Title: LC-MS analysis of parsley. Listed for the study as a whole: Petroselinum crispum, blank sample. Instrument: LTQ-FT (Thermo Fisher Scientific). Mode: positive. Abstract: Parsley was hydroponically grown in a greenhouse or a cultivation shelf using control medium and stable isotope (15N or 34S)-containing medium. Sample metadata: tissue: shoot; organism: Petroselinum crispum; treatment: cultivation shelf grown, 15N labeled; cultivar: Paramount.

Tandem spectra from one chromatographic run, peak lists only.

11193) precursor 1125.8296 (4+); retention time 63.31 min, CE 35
#peak_mz;Relative
600.4835;6
647.6594;3
656.7688;6
657.5494;15
705.2019;6
713.7050;11
714.5412;30
870.4806;6
1024.1462;19
1024.8647;19
1062.4807;8
1085.6145;4
1313.7363;4
1379.1710;6
1380.0227;17
1381.0028;5
1426.7581;3
1427.8058;11
1428.7581;4
1429.8353;4
1535.7861;100
1536.5792;78
1537.5577;5
1569.2257;3
1592.7843;8
1593.6383;5

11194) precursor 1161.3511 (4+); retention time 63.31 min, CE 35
#peak_mz;Relative
836.5016;22
837.2000;12
838.0242;7
872.0842;8
886.2548;12
887.2201;14
915.8105;14
922.2461;7
928.1222;8
936.3502;10
936.9929;15
949.4026;12
972.3627;32
973.1414;23
1143.7412;9
1348.7384;100
1349.6273;40
1350.4974;7
1384.8700;55
1385.7286;24
1434.2517;7
1435.0260;24
1435.6918;18
1436.4910;8
1484.6014;39
1485.6508;11
1541.3817;8
1627.3712;6

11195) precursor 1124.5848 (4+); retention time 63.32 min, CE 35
#peak_mz;Relative
420.4581;9
655.5938;6
681.6575;9
704.4932;17
713.4573;36
714.3088;21
840.4935;6
862.0016;17
868.6547;25
939.7433;14
945.4893;7
991.8928;22
1022.6025;13
1023.3671;24
1064.8354;5
1084.3114;13
1143.7601;13
1378.4604;93
1379.3735;6
1424.9237;5
1426.0802;10
1428.0353;5
1449.2109;8
1533.6927;51
1534.8812;100
1535.6334;19
1545.7054;10
1867.9132;7

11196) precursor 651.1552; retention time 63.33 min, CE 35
#peak_mz;Relative
271.0611;100
433.1287;6
475.1691;3
519.1306;67
565.0440;5
618.3386;4

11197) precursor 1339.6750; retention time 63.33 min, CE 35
#peak_mz;Relative
713.4449;31
731.3179;32
749.2449;33
999.5980;15
1017.2738;58
1018.3124;19
1035.4023;76
1091.4413;39
1112.7224;22
1113.7577;19
1129.7417;17
1131.6439;32
1138.9934;72
1139.6301;18
1141.1365;35
1149.3142;33
1198.3236;23
1213.5447;39
1227.5262;100
1228.2887;41
1230.4838;22
1231.5367;81
1232.6814;26
1248.6472;34
1249.7046;83
1250.7126;25
1255.0151;20
1261.4231;29

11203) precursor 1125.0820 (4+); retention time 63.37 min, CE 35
#peak_mz;Relative
531.4048;7
533.8187;9
542.1119;14
599.9169;13
638.9691;10
642.2756;11
648.5963;8
657.1212;13
699.7969;12
705.0885;18
713.4189;25
714.1807;12
755.4762;8
819.2483;17
869.9808;15
1023.7079;33
1035.6290;7
1048.2073;11
1061.6012;12
1143.6356;9
1278.9663;25
1378.2600;14
1379.4850;7
1428.0107;12
1534.8851;100
1535.8202;43
1592.1354;18
1639.7170;8

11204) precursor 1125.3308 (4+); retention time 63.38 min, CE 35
#peak_mz;Relative
519.9626;4
600.1920;9
638.1959;5
657.1453;18
704.8441;4
713.1996;7
713.9876;16
714.6958;15
746.9207;4
847.1613;3
860.9150;3
1023.8889;30
1062.5725;5
1099.7385;4
1107.4517;6
1378.4786;3
1379.6930;17
1380.3785;13
1425.7943;4
1427.1182;9
1503.2129;5
1534.7505;28
1535.5492;100
1536.2626;16
1569.1451;7
1592.2333;12
1593.0734;5
1711.1472;3

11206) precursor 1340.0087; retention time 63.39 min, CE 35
#peak_mz;Relative
713.3876;38
731.5398;41
749.3707;21
750.4260;14
999.5996;31
1017.4250;78
1018.3046;24
1019.3376;14
1034.3800;17
1035.4088;64
1036.5566;20
1091.5486;36
1130.2322;19
1131.5510;33
1139.2263;53
1149.6758;36
1199.1218;18
1213.5325;49
1214.5657;16
1227.5637;100
1228.3794;100
1230.4492;33
1231.6121;73
1232.7566;31
1248.9397;18
1249.6571;79
1250.6453;50
1261.1226;29

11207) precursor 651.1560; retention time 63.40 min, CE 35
#peak_mz;Relative
271.0814;100
433.0351;5
519.1696;62
565.3155;5
618.3023;4
633.3550;5

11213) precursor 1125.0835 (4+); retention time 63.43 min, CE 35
#peak_mz;Relative
599.8140;6
606.8534;5
633.9086;8
657.2119;5
704.7820;10
713.6698;29
714.8165;5
756.1801;4
832.7882;3
869.9890;12
919.2427;3
993.5420;4
1015.3405;4
1023.8259;8
1050.5439;5
1094.3512;4
1099.9739;4
1170.5103;7
1311.1094;9
1378.7953;15
1379.7150;6
1392.7740;7
1426.6591;8
1502.1786;4
1534.4968;25
1535.1613;100
1536.1376;16
1649.4171;7

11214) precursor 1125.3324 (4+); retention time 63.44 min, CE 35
#peak_mz;Relative
633.5281;11
656.7365;12
657.4165;25
700.4316;7
705.1110;10
713.2968;15
714.0624;43
715.0759;14
751.8827;7
870.4590;11
999.7433;7
1023.6191;13
1024.2793;26
1061.1464;13
1062.0251;11
1078.8502;7
1249.8937;7
1294.1980;6
1312.7742;7
1379.0306;28
1380.0988;21
1426.6063;9
1427.9335;14
1503.0303;10
1534.7866;98
1535.4526;100
1536.1604;76
1592.0497;8

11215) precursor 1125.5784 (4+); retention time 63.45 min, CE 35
#peak_mz;Relative
599.8177;4
600.5626;5
634.3572;4
648.3435;7
656.9999;22
657.8245;6
704.8702;4
705.9595;7
714.0743;43
715.0283;15
746.1580;4
870.7582;12
1023.9384;21
1024.6566;22
1062.1997;6
1379.5656;16
1380.4587;9
1381.1193;6
1426.5746;11
1427.8607;16
1430.3656;6
1485.7975;4
1504.0505;6
1534.4812;6
1535.3329;85
1536.2910;100
1537.5591;4
1592.9480;16

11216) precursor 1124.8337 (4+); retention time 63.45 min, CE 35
#peak_mz;Relative
540.9092;4
598.7925;8
599.8865;6
606.3890;6
657.2515;16
713.7531;8
716.0159;7
752.3423;4
766.5903;11
768.5642;6
803.2043;18
819.8442;5
963.0292;7
1024.3752;16
1036.4985;5
1045.8669;6
1083.6409;5
1086.6477;6
1106.6727;7
1426.8917;5
1445.5933;6
1526.1578;9
1534.0339;56
1535.0217;100
1536.1210;11
1591.6354;5
1592.3356;8

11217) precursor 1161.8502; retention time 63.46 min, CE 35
#peak_mz;Relative
657.7164;10
700.4393;9
723.1401;10
763.1615;13
771.1570;35
773.1467;24
779.9114;39
827.6212;11
828.7123;20
830.8105;11
836.5518;15
837.2838;31
838.0476;14
866.7803;25
877.9142;52
887.0457;31
887.8195;27
907.3674;18
915.7318;12
916.6183;10
923.8810;14
936.6686;54
937.6213;28
958.6073;9
963.3010;13
972.8810;100
973.6471;31
1055.8416;10

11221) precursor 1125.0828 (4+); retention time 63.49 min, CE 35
#peak_mz;Relative
482.4215;4
600.0751;7
628.0643;4
656.2645;12
657.0594;6
657.8320;7
712.6768;10
713.6641;43
714.4935;4
745.5212;6
820.3615;8
882.9371;5
920.2101;6
995.3350;4
1023.8110;30
1061.0188;4
1061.7123;7
1067.3684;4
1081.0624;4
1143.7604;6
1377.9989;5
1379.1014;5
1426.7415;6
1428.4104;9
1429.7787;4
1534.7125;100
1535.8746;63
1536.6866;10

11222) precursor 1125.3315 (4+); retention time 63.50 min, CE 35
#peak_mz;Relative
591.3567;4
599.7460;5
638.8818;3
656.8983;6
713.4507;18
714.4750;33
1013.5430;4
1023.7257;24
1024.6333;7
1062.3007;5
1115.4131;5
1201.3774;3
1313.7340;3
1379.6105;24
1426.8795;6
1428.0140;4
1503.0460;5
1534.2979;10
1535.1272;100
1535.8986;42
1536.6232;8
1592.7147;9

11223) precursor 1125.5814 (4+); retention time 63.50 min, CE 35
#peak_mz;Relative
600.3801;9
647.9114;5
657.1949;17
658.2122;3
705.1064;3
713.7736;13
714.3774;27
715.1146;13
746.8342;5
870.0341;5
919.8588;3
1024.1982;36
1025.2952;3
1062.3258;11
1201.9387;5
1312.6711;4
1378.6403;4
1379.6627;29
1426.9830;4
1427.8192;13
1428.7697;4
1535.1907;70
1535.8468;83
1536.5591;100
1592.8223;7

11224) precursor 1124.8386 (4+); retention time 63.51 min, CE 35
#peak_mz;Relative
485.0111;10
543.5294;4
590.5258;9
635.5308;3
656.1158;6
713.9341;19
716.2103;4
779.0889;6
813.0692;5
840.4485;4
879.7543;4
937.6038;3
967.4691;4
1026.7688;11
1106.5546;10
1109.4442;5
1142.8784;8
1237.6500;4
1378.9026;8
1379.5698;5
1424.7532;4
1425.7865;6
1426.6317;3
1533.9984;13
1534.7582;100
1535.5895;32
1536.4204;10
1592.0542;14

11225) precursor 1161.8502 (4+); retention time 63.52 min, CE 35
#peak_mz;Relative
695.4445;9
771.4081;8
779.8746;13
780.6714;10
836.0172;10
837.4491;13
877.7671;12
880.2581;13
886.8866;26
922.9340;13
936.4348;11
937.2628;21
972.7222;36
973.5145;31
1135.1899;10
1348.6410;54
1349.4817;100
1350.5006;18
1384.6925;18
1385.6688;33
1386.4475;9
1434.5498;11
1435.3964;29
1436.2070;28
1484.8822;8
1485.5537;14
1486.1915;19
1542.5571;16

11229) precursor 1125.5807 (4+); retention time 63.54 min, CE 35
#peak_mz;Relative
542.6046;3
600.3263;5
648.1858;5
656.7255;8
657.4745;14
705.2327;10
714.2231;32
715.2175;7
1024.0916;36
1025.0281;6
1162.7473;3
1379.5371;20
1380.5360;10
1426.7950;9
1427.6918;7
1429.1343;7
1534.8075;11
1535.4740;80
1536.1888;100
1537.1698;14
1592.7308;4

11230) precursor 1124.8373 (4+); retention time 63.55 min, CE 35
#peak_mz;Relative
506.8197;12
599.4076;9
620.6774;11
643.1792;7
647.3159;12
656.8954;7
712.7232;10
713.4092;33
714.3682;19
723.6903;8
897.2842;8
992.3669;9
993.5145;7
1000.1396;7
1023.5690;40
1024.4536;22
1025.3031;6
1085.7007;10
1096.0972;7
1106.5002;22
1330.5319;10
1378.7465;14
1380.3121;6
1425.8761;8
1534.3573;100
1535.1965;79
1536.1549;23
1741.8812;6

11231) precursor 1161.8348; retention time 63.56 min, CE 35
#peak_mz;Relative
630.4295;22
658.3062;9
714.3672;10
741.6919;11
745.0451;11
779.9117;14
780.5309;28
828.5719;16
830.8403;15
836.6378;43
837.6190;17
877.6746;12
880.6165;17
886.7161;100
887.7238;14
916.1498;26
936.2385;11
937.2233;94
937.9235;12
964.3099;20
971.3036;9
972.7164;99
973.6959;31
1006.2329;9
1049.4121;11
1057.5938;14
1114.9742;11
1134.8466;14

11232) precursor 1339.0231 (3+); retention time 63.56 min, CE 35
#peak_mz;Relative
713.4454;4
731.5709;4
999.6101;4
1016.7799;4
1017.6003;7
1035.5211;9
1091.7672;5
1131.5498;4
1138.8740;6
1213.6265;4
1227.1531;7
1227.7603;10
1231.6650;8
1249.5872;10
1383.1930;28
1384.0443;71
1433.2655;15
1434.0449;31
1434.9728;5
1489.9901;11
1490.9452;84
1540.6351;5
1584.5978;4
1633.3397;40
1634.1775;100
1707.6691;11
1708.5953;6
1765.7922;5

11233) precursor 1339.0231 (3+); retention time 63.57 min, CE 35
#peak_mz;Relative
731.2688;6
999.4236;5
1017.5264;5
1035.5575;7
1036.6050;5
1139.1709;5
1227.7864;8
1231.6543;7
1249.6547;5
1250.6709;6
1371.0408;5
1383.6879;28
1384.5000;67
1385.6268;6
1421.2296;10
1434.2177;26
1434.9768;16
1478.1111;13
1490.4640;11
1491.2333;71
1492.0720;32
1620.9971;20
1633.3973;11
1634.3605;100
1635.2057;40
1708.2532;10
1709.1637;8
1766.6678;6

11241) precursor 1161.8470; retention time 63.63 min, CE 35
#peak_mz;Relative
665.8864;7
685.7003;11
714.0261;7
771.2310;11
779.0754;10
780.3226;10
813.7405;12
822.4055;6
827.8270;6
828.8646;13
829.9579;14
836.8185;21
837.5021;21
865.8878;8
877.6869;16
880.4938;9
886.8357;17
887.6737;19
900.4459;6
907.4926;8
916.2994;14
937.1752;33
938.1707;11
964.2677;10
973.2019;100
983.9552;6
1133.9995;7
1150.4263;7

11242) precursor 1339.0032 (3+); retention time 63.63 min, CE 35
#peak_mz;Relative
731.4062;4
749.2533;4
999.3793;4
1017.6199;6
1035.4797;4
1139.2673;4
1213.6824;4
1227.0042;4
1227.6987;9
1230.5947;4
1231.5427;6
1248.9442;5
1249.5974;6
1383.1658;20
1383.9886;65
1433.5546;26
1434.3138;12
1477.4359;4
1489.9454;6
1490.6664;55
1491.6244;36
1540.5864;5
1584.6791;6
1632.9302;8
1633.8177;100
1634.6385;28
1707.3700;6
1708.3268;7

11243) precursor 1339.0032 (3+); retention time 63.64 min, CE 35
#peak_mz;Relative
1017.4011;9
1035.4580;9
1091.5409;6
1149.5562;8
1214.5940;6
1227.3995;14
1231.6946;9
1232.6150;6
1249.6315;16
1250.5969;7
1382.8993;6
1383.6902;68
1384.3322;43
1384.9871;9
1420.5712;6
1433.6156;22
1434.4355;35
1477.9427;6
1489.9996;6
1490.8468;71
1491.5753;69
1492.6979;5
1541.1569;7
1585.0389;9
1620.6852;10
1633.7875;84
1634.6733;100
1708.7406;7

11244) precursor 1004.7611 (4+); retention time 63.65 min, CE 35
#peak_mz;Relative
731.5309;9
781.4904;19
809.9496;7
810.5518;10
866.3064;6
867.1698;32
885.6785;6
917.1460;77
917.9930;12
922.2749;22
923.0133;22
1017.5837;7
1089.9315;24
1091.1254;100
1091.8336;65
1141.0317;44
1141.8137;33
1197.7032;15
1198.5432;13
1226.6173;23
1227.4749;58
1228.2622;11
1231.6814;6
1248.0122;5
1249.0532;13
1249.8558;8
1382.8293;8
1383.7098;13

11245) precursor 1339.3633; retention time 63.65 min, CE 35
#peak_mz;Relative
712.5806;21
713.4210;32
731.2408;30
748.8823;33
980.6718;24
999.4286;24
1016.3802;73
1017.3800;85
1034.6074;23
1035.6293;50
1091.4178;49
1131.5754;31
1138.6837;41
1139.4620;22
1140.9684;22
1149.6267;45
1198.7631;36
1213.6550;40
1227.0436;90
1228.2078;65
1229.4662;26
1230.5632;42
1231.4984;91
1232.4773;21
1248.7053;25
1249.6064;100
1315.2712;20
1320.8228;32

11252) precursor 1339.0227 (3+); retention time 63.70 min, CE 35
#peak_mz;Relative
749.4229;6
999.4691;5
1016.4531;7
1017.3337;8
1035.5200;6
1091.3351;7
1138.8081;12
1226.8224;11
1227.6531;8
1231.5892;9
1248.6243;5
1249.5195;8
1382.6676;17
1383.2825;46
1383.9784;41
1433.1190;22
1433.8525;23
1434.4825;6
1490.1094;73
1491.0206;53
1492.4833;5
1540.3275;6
1584.3195;5
1585.0293;7
1633.2545;100
1634.0299;62
1707.4271;15
1708.1802;5
